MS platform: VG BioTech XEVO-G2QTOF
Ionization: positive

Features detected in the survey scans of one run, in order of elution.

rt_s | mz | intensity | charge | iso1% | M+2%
417 | 171.149 | 3.4e2 | - | - | -
418 | 90.508 | 5.7e2 | - | - | -
418 | 171.995 | 4.9e2 | - | - | -
418 | 228.199 | 4.7e2 | - | - | -
418 | 110.523 | 5.6e2 | - | - | -
418 | 116.070 | 7.2e2 | - | - | -
419 | 111.522 | 8.1e2 | - | - | -
419 | 102.128 | 4.6e2 | - | - | -
419 | 113.965 | 5.1e2 | - | - | -
419 | 140.996 | 3.5e2 | - | - | -
419 | 241.885 | 3.7e2 | - | - | -
419 | 201.975 | 3.4e2 | - | - | -
420 | 181.124 | 8.0e2 | - | - | -
420 | 137.988 | 3.7e2 | - | - | -
420 | 90.507 | 6.9e2 | - | - | -
420 | 156.968 | 4.0e2 | - | - | -
420 | 159.965 | 3.3e2 | - | - | -
420 | 112.520 | 3.8e2 | - | - | -
420 | 171.151 | 3.8e2 | - | - | -
420 | 274.275 | 3.8e2 | - | - | -
421 | 90.502 | 3.9e2 | - | - | -
421 | 184.984 | 7.9e2 | - | - | -
421 | 154.988 | 5.0e2 | - | - | -
422 | 111.522 | 7.3e2 | - | - | -
422 | 158.004 | 4.3e2 | - | - | -
422 | 98.511 | 3.4e2 | - | - | -
422 | 171.149 | 3.6e2 | - | - | -
422 | 156.969 | 3.8e2 | - | - | -
423 | 139.989 | 5.8e2 | - | - | -
423 | 96.962 | 4.5e2 | - | - | -
423 | 159.964 | 4.6e2 | 1 | 16 | -
423 | 193.158 | 5.1e2 | - | - | -
423 | 113.966 | 4.3e2 | - | - | -
423 | 91.504 | 4.1e2 | - | - | -
424 | 90.508 | 6.4e2 | - | - | -
424 | 113.018 | 4.1e2 | - | - | -
424 | 102.129 | 3.3e2 | - | - | -
424 | 175.149 | 4.5e2 | - | - | -
424 | 137.989 | 3.3e2 | - | - | -
424 | 89.507 | 8.2e2 | - | - | -
424 | 169.978 | 6.5e2 | 1 | 8 | -
424 | 182.986 | 7.2e2 | - | - | -
425 | 89.509 | 5.4e2 | - | - | -
425 | 186.983 | 3.8e2 | - | - | -
425 | 199.992 | 4.7e2 | - | - | -
425 | 182.964 | 3.6e2 | - | - | -
425 | 96.962 | 3.6e2 | - | - | -
425 | 112.519 | 4.3e2 | - | - | -
426 | 515.191 | 4.1e2 | 2 | 48 | -
426 | 137.988 | 3.6e2 | - | - | -
426 | 241.887 | 4.5e2 | - | - | -
426 | 171.993 | 5.2e2 | - | - | -
426 | 113.017 | 4.5e2 | - | - | -
426 | 91.506 | 4.0e2 | - | - | -
427 | 158.002 | 3.6e2 | - | - | -
427 | 137.987 | 3.5e2 | - | - | -
427 | 113.965 | 5.5e2 | - | - | -
428 | 199.989 | 5.2e2 | - | - | -
428 | 111.986 | 3.7e2 | - | - | -
428 | 182.990 | 4.6e2 | - | - | -
428 | 158.005 | 3.6e2 | - | - | -
428 | 199.135 | 8.0e2 | - | - | -
428 | 110.523 | 4.1e2 | - | - | -
428 | 186.983 | 4.3e2 | - | - | -
428 | 325.238 | 3.3e2 | - | - | -
428 | 91.506 | 4.4e2 | - | - | -
428 | 137.989 | 3.7e2 | - | - | -
429 | 182.129 | 4.2e2 | - | - | -
429 | 159.964 | 3.6e2 | - | - | -
429 | 154.991 | 5.7e2 | - | - | -
429 | 98.513 | 4.7e2 | - | - | -
429 | 91.503 | 3.7e2 | - | - | -
429 | 141.984 | 3.9e2 | - | - | -
429 | 169.978 | 5.6e2 | - | - | -
429 | 515.192 | 3.3e2 | - | - | -
429 | 163.112 | 4.2e2 | - | - | -
430 | 158.003 | 3.6e2 | - | - | -
430 | 112.520 | 6.2e2 | - | - | -
430 | 182.126 | 4.0e2 | - | - | -
431 | 96.964 | 3.9e2 | - | - | -
431 | 186.979 | 4.8e2 | - | - | -
431 | 91.506 | 3.4e2 | - | - | -
431 | 89.508 | 7.1e2 | - | - | -
431 | 199.131 | 6.4e2 | - | - | -
431 | 156.991 | 3.3e2 | - | - | -
431 | 156.966 | 4.6e2 | - | - | -
431 | 91.503 | 3.4e2 | - | - | -
432 | 90.501 | 4.8e2 | - | - | -
432 | 186.982 | 4.3e2 | - | - | -
432 | 91.503 | 5.1e2 | - | - | -
432 | 143.960 | 3.3e2 | - | - | -
433 | 171.147 | 4.4e2 | - | - | -
433 | 137.988 | 3.7e2 | - | - | -
433 | 181.120 | 5.9e2 | - | - | -
433 | 130.009 | 3.8e2 | - | - | -
433 | 98.512 | 3.8e2 | - | - | -
433 | 110.522 | 5.8e2 | - | - | -
434 | 90.509 | 4.0e2 | - | - | -
434 | 89.506 | 7.9e2 | - | - | -
434 | 91.504 | 4.0e2 | - | - | -
435 | 199.988 | 5.4e2 | - | - | -
435 | 102.130 | 3.3e2 | - | - | -
435 | 156.966 | 3.9e2 | - | - | -
435 | 98.513 | 4.0e2 | - | - | -
435 | 159.964 | 3.4e2 | - | - | -
435 | 137.989 | 5.1e2 | - | - | -
436 | 110.524 | 4.1e2 | - | - | -
436 | 111.518 | 3.9e2 | - | - | -
436 | 171.150 | 3.5e2 | - | - | -
436 | 91.502 | 4.1e2 | - | - | -
436 | 139.989 | 6.5e2 | - | - | -
436 | 113.020 | 5.7e2 | - | - | -
436 | 158.003 | 4.1e2 | - | - | -
436 | 96.961 | 3.9e2 | - | - | -
436 | 90.501 | 3.5e2 | - | - | -
438 | 156.964 | 3.5e2 | - | - | -
438 | 214.091 | 5.0e2 | - | - | -
438 | 171.995 | 4.0e2 | - | - | -
438 | 434.163 | 3.7e2 | - | - | -
438 | 325.239 | 3.7e2 | - | - | -
439 | 140.998 | 4.8e2 | - | - | -
439 | 113.020 | 4.5e2 | - | - | -
439 | 171.150 | 3.8e2 | - | - | -
439 | 141.984 | 3.3e2 | - | - | -
439 | 111.520 | 5.7e2 | - | - | -
440 | 214.091 | 4.0e2 | - | - | -
440 | 137.988 | 4.7e2 | - | - | -
441 | 325.241 | 4.0e2 | - | - | -
441 | 171.994 | 5.0e2 | - | - | -
441 | 184.982 | 5.5e2 | - | - | -
442 | 325.239 | 4.0e2 | - | - | -
442 | 96.962 | 3.8e2 | - | - | -
442 | 186.985 | 3.7e2 | - | - | -
442 | 98.513 | 3.4e2 | - | - | -
442 | 241.883 | 3.7e2 | - | - | -
442 | 186.981 | 3.6e2 | - | - | -
442 | 154.991 | 5.2e2 | - | - | -
443 | 112.520 | 4.8e2 | - | - | -
443 | 223.992 | 3.3e2 | - | - | -
443 | 169.979 | 5.6e2 | - | - | -
443 | 159.964 | 3.5e2 | - | - | -
443 | 113.965 | 4.4e2 | - | - | -
444 | 154.992 | 6.8e2 | - | - | -
444 | 228.271 | 4.8e2 | - | - | -
444 | 91.504 | 4.2e2 | - | - | -
444 | 140.994 | 3.4e2 | - | - | -
445 | 171.151 | 3.8e2 | - | - | -
445 | 156.992 | 4.3e2 | - | - | -
445 | 282.912 | 3.5e2 | - | - | -
445 | 96.961 | 4.0e2 | - | - | -
445 | 141.985 | 3.9e2 | - | - | -
446 | 156.966 | 3.5e2 | - | - | -
446 | 199.990 | 4.9e2 | - | - | -
446 | 91.505 | 4.4e2 | - | - | -
446 | 241.888 | 3.8e2 | - | - | -
447 | 143.959 | 3.6e2 | - | - | -
447 | 169.979 | 4.9e2 | - | - | -
447 | 158.004 | 4.4e2 | - | - | -
448 | 98.513 | 3.6e2 | - | - | -
448 | 111.986 | 3.8e2 | - | - | -
448 | 201.976 | 4.0e2 | - | - | -
448 | 171.153 | 3.4e2 | - | - | -
448 | 102.130 | 3.3e2 | - | - | -
449 | 110.523 | 4.4e2 | - | - | -
449 | 109.022 | 3.7e2 | - | - | -
449 | 171.148 | 3.5e2 | - | - | -
449 | 199.986 | 3.5e2 | - | - | -
449 | 141.984 | 4.4e2 | - | - | -
449 | 98.514 | 3.7e2 | - | - | -
450 | 112.519 | 5.5e2 | - | - | -
450 | 325.242 | 3.4e2 | - | - | -
450 | 140.996 | 4.3e2 | - | - | -
450 | 91.504 | 4.9e2 | - | - | -
450 | 434.163 | 3.8e2 | - | - | -
451 | 199.989 | 4.7e2 | - | - | -
451 | 325.237 | 3.7e2 | - | - | -
451 | 128.951 | 5.0e2 | - | - | -
451 | 112.522 | 5.7e2 | - | - | -
451 | 90.500 | 3.4e2 | - | - | -
451 | 158.002 | 3.3e2 | - | - | -
451 | 171.150 | 3.3e2 | - | - | -
452 | 169.978 | 6.5e2 | - | - | -
452 | 154.992 | 4.8e2 | - | - | -
452 | 113.966 | 4.3e2 | - | - | -
452 | 186.982 | 3.7e2 | - | - | -
453 | 171.994 | 4.8e2 | - | - | -
453 | 110.522 | 4.6e2 | - | - | -
453 | 182.986 | 6.6e2 | - | - | -
453 | 98.513 | 3.9e2 | - | - | -
453 | 90.503 | 8.0e2 | - | - | -
454 | 325.239 | 3.5e2 | - | - | -
454 | 158.002 | 4.0e2 | - | - | -
454 | 113.018 | 5.5e2 | - | - | -
454 | 91.506 | 5.2e2 | - | - | -
455 | 141.959 | 7.6e2 | 1 | 17 | -
455 | 113.964 | 4.7e2 | - | - | -
455 | 102.129 | 3.3e2 | - | - | -
455 | 186.984 | 4.6e2 | - | - | -
455 | 98.513 | 3.3e2 | - | - | -
456 | 186.980 | 3.7e2 | - | - | -
456 | 89.503 | 4.2e2 | - | - | -
456 | 141.956 | 5.0e2 | - | - | -
456 | 112.518 | 5.4e2 | - | - | -
457 | 91.503 | 3.8e2 | - | - | -
457 | 156.966 | 3.3e2 | - | - | -
457 | 182.962 | 3.8e2 | - | - | -
457 | 182.986 | 7.7e2 | - | - | -
457 | 99.514 | 3.4e2 | - | - | -
458 | 89.507 | 8.2e2 | - | - | -
458 | 159.963 | 3.4e2 | - | - | -
459 | 233.188 | 4.3e2 | - | - | -
459 | 325.242 | 6.9e2 | - | - | -
459 | 137.990 | 4.1e2 | - | - | -
459 | 325.236 | 7.0e2 | - | - | -
459 | 91.505 | 4.2e2 | - | - | -
459 | 353.134 | 5.2e2 | 2 | 32 | -
459 | 140.996 | 3.8e2 | - | - | -
459 | 158.003 | 3.7e2 | - | - | -
459 | 115.965 | 3.3e2 | - | - | -
460 | 91.508 | 3.5e2 | - | - | -
460 | 113.964 | 4.9e2 | - | - | -
460 | 233.192 | 3.8e2 | - | - | -
461 | 171.993 | 4.6e2 | - | - | -
461 | 99.513 | 3.3e2 | - | - | -
461 | 325.236 | 6.9e2 | - | - | -
461 | 154.991 | 5.3e2 | - | - | -
461 | 241.883 | 3.7e2 | - | - | -
462 | 354.136 | 3.6e2 | - | - | -
462 | 353.135 | 4.2e2 | - | - | -
462 | 141.985 | 5.3e2 | - | - | -
462 | 241.886 | 3.7e2 | - | - | -
462 | 90.501 | 4.6e2 | - | - | -
462 | 245.080 | 8.3e2 | - | - | -
463 | 156.992 | 3.3e2 | - | - | -
463 | 141.960 | 8.2e2 | - | - | -
463 | 307.225 | 4.2e2 | - | - | -
464 | 199.989 | 5.4e2 | - | - | -
464 | 186.982 | 4.1e2 | - | - | -
464 | 490.295 | 3.3e2 | - | - | -
464 | 245.075 | 3.3e2 | - | - | -
464 | 448.241 | 3.7e2 | 1 | 23 | -
464 | 111.522 | 8.0e2 | - | - | -
464 | 98.513 | 3.8e2 | - | - | -
465 | 448.248 | 3.8e2 | - | - | -
465 | 171.994 | 3.5e2 | - | - | -
465 | 113.965 | 4.4e2 | - | - | -
466 | 113.019 | 5.6e2 | - | - | -
466 | 150.029 | 3.7e2 | - | - | -
466 | 154.991 | 5.4e2 | - | - | -
467 | 91.500 | 5.2e2 | - | - | -
467 | 186.980 | 4.1e2 | - | - | -
467 | 245.080 | 4.3e2 | - | - | -
467 | 91.504 | 5.6e2 | - | - | -
467 | 171.994 | 4.4e2 | - | - | -
468 | 491.296 | 5.2e2 | - | - | -
468 | 90.509 | 7.6e2 | - | - | -
470 | 141.984 | 4.9e2 | - | - | -
470 | 186.984 | 3.7e2 | - | - | -
470 | 90.502 | 4.2e2 | - | - | -
470 | 159.964 | 3.7e2 | - | - | -
470 | 233.192 | 4.4e2 | - | - | -
471 | 169.977 | 6.2e2 | - | - | -
471 | 91.506 | 3.6e2 | - | - | -
471 | 199.990 | 3.6e2 | - | - | -
471 | 199.986 | 3.5e2 | - | - | -
471 | 149.026 | 4.0e2 | - | - | -
472 | 171.994 | 4.8e2 | 1 | 20 | -
472 | 158.005 | 4.4e2 | - | - | -
472 | 90.501 | 3.5e2 | - | - | -
472 | 111.521 | 7.3e2 | - | - | -
472 | 353.137 | 3.7e2 | - | - | -
472 | 91.502 | 4.1e2 | - | - | -
472 | 199.989 | 4.1e2 | - | - | -
473 | 98.513 | 4.1e2 | - | - | -
473 | 241.885 | 4.8e2 | - | - | -
474 | 171.996 | 4.1e2 | - | - | -
474 | 353.135 | 4.2e2 | - | - | -
474 | 156.992 | 3.8e2 | - | - | -
474 | 96.962 | 3.5e2 | - | - | -
475 | 169.981 | 3.9e2 | - | - | -
475 | 111.984 | 3.4e2 | - | - | -
475 | 102.128 | 3.5e2 | - | - | -
475 | 159.963 | 3.3e2 | - | - | -
475 | 110.523 | 5.2e2 | - | - | -
475 | 140.997 | 4.1e2 | - | - | -
475 | 171.993 | 4.0e2 | - | - | -
475 | 113.019 | 6.5e2 | - | - | -
475 | 353.140 | 3.9e2 | - | - | -
476 | 91.505 | 4.9e2 | - | - | -
476 | 156.967 | 3.4e2 | - | - | -
476 | 233.192 | 3.7e2 | - | - | -
476 | 90.503 | 5.0e2 | - | - | -
476 | 353.135 | 3.6e2 | - | - | -
477 | 89.511 | 3.5e2 | - | - | -
477 | 140.995 | 3.9e2 | - | - | -
478 | 110.523 | 6.2e2 | - | - | -
478 | 143.960 | 3.6e2 | - | - | -
478 | 91.503 | 3.3e2 | - | - | -
478 | 102.129 | 4.1e2 | - | - | -
478 | 182.965 | 4.1e2 | - | - | -
478 | 284.910 | 3.3e2 | - | - | -
478 | 141.986 | 5.1e2 | - | - | -
478 | 169.976 | 4.7e2 | - | - | -
478 | 186.983 | 6.1e2 | - | - | -
479 | 199.988 | 3.6e2 | - | - | -
479 | 141.983 | 4.3e2 | - | - | -
479 | 137.988 | 4.2e2 | - | - | -
479 | 201.977 | 4.0e2 | - | - | -
479 | 110.520 | 4.0e2 | - | - | -
481 | 158.004 | 3.7e2 | - | - | -
481 | 491.298 | 4.4e2 | - | - | -
481 | 140.995 | 4.7e2 | - | - | -
481 | 171.145 | 3.3e2 | - | - | -
482 | 113.965 | 3.5e2 | - | - | -
482 | 98.513 | 4.2e2 | - | - | -
483 | 171.991 | 3.9e2 | - | - | -
484 | 112.520 | 6.3e2 | - | - | -
484 | 140.995 | 3.3e2 | - | - | -
484 | 171.150 | 4.9e2 | - | - | -
484 | 110.521 | 4.5e2 | - | - | -
484 | 89.509 | 5.3e2 | - | - | -
484 | 171.996 | 3.6e2 | - | - | -
485 | 91.504 | 4.3e2 | - | - | -
485 | 186.982 | 4.6e2 | - | - | -
485 | 141.984 | 4.5e2 | - | - | -
485 | 169.978 | 4.8e2 | - | - | -
485 | 171.993 | 4.1e2 | - | - | -
485 | 113.964 | 4.1e2 | - | - | -
487 | 171.150 | 5.3e2 | - | - | -
487 | 91.505 | 4.6e2 | - | - | -
487 | 99.514 | 5.0e2 | - | - | -
487 | 89.507 | 8.0e2 | - | - | -
487 | 98.513 | 3.4e2 | - | - | -
488 | 140.997 | 4.0e2 | - | - | -
488 | 102.130 | 3.4e2 | - | - | -
488 | 154.991 | 5.9e2 | - | - | -
488 | 182.986 | 6.4e2 | - | - | -
488 | 156.966 | 3.3e2 | - | - | -
489 | 286.312 | 4.0e2 | - | - | -
489 | 229.145 | 3.3e2 | - | - | -
490 | 199.989 | 3.5e2 | - | - | -
490 | 113.965 | 3.8e2 | - | - | -
490 | 169.978 | 5.2e2 | - | - | -
490 | 110.523 | 4.6e2 | - | - | -
490 | 99.512 | 3.5e2 | - | - | -
490 | 158.005 | 3.5e2 | - | - | -
490 | 98.514 | 3.4e2 | - | - | -
490 | 156.969 | 3.3e2 | - | - | -
490 | 241.887 | 3.3e2 | - | - | -
491 | 171.994 | 4.1e2 | - | - | -
491 | 113.015 | 4.4e2 | - | - | -
491 | 91.501 | 3.3e2 | - | - | -
491 | 174.958 | 3.5e2 | - | - | -
491 | 284.915 | 3.5e2 | - | - | -
492 | 171.146 | 4.6e2 | - | - | -
492 | 91.504 | 3.8e2 | - | - | -
492 | 98.513 | 3.6e2 | - | - | -
492 | 128.952 | 6.2e2 | - | - | -
492 | 286.312 | 4.0e2 | - | - | -
493 | 186.982 | 4.2e2 | - | - | -
493 | 154.990 | 3.8e2 | - | - | -
493 | 223.989 | 3.7e2 | - | - | -
494 | 182.984 | 5.8e2 | - | - | -
494 | 113.964 | 3.3e2 | - | - | -
494 | 102.127 | 3.7e2 | - | - | -
494 | 141.959 | 8.1e2 | - | - | -
494 | 139.988 | 8.0e2 | - | - | -
494 | 91.503 | 4.4e2 | - | - | -
494 | 156.966 | 3.3e2 | - | - | -
495 | 199.988 | 3.3e2 | - | - | -
495 | 171.149 | 4.3e2 | - | - | -
495 | 102.129 | 4.0e2 | - | - | -
495 | 322.274 | 3.7e2 | - | - | -
495 | 113.966 | 3.5e2 | - | - | -
496 | 395.244 | 5.3e2 | 1 | 33 | -
496 | 141.985 | 4.2e2 | - | - | -
496 | 90.500 | 5.0e2 | - | - | -
496 | 169.978 | 6.6e2 | - | - | -
497 | 98.513 | 4.2e2 | - | - | -
497 | 91.507 | 3.5e2 | - | - | -
498 | 141.961 | 5.0e2 | - | - | -
498 | 143.960 | 3.7e2 | - | - | -
498 | 112.521 | 3.9e2 | - | - | -
498 | 110.522 | 3.4e2 | - | - | -
498 | 182.986 | 6.1e2 | - | - | -
498 | 91.503 | 5.2e2 | - | - | -
498 | 141.984 | 3.6e2 | - | - | -
498 | 395.249 | 3.4e2 | 1 | 27 | -
499 | 158.007 | 3.3e2 | - | - | -
500 | 140.996 | 4.2e2 | - | - | -
500 | 131.535 | 3.3e2 | - | - | -
501 | 171.151 | 3.9e2 | - | - | -
501 | 141.985 | 3.6e2 | - | - | -
501 | 241.887 | 3.7e2 | - | - | -
502 | 154.992 | 4.6e2 | - | - | -
502 | 141.986 | 3.8e2 | - | - | -
503 | 241.886 | 4.4e2 | - | - | -
503 | 91.506 | 4.3e2 | - | - | -
503 | 110.522 | 3.3e2 | - | - | -
503 | 131.533 | 3.5e2 | - | - | -
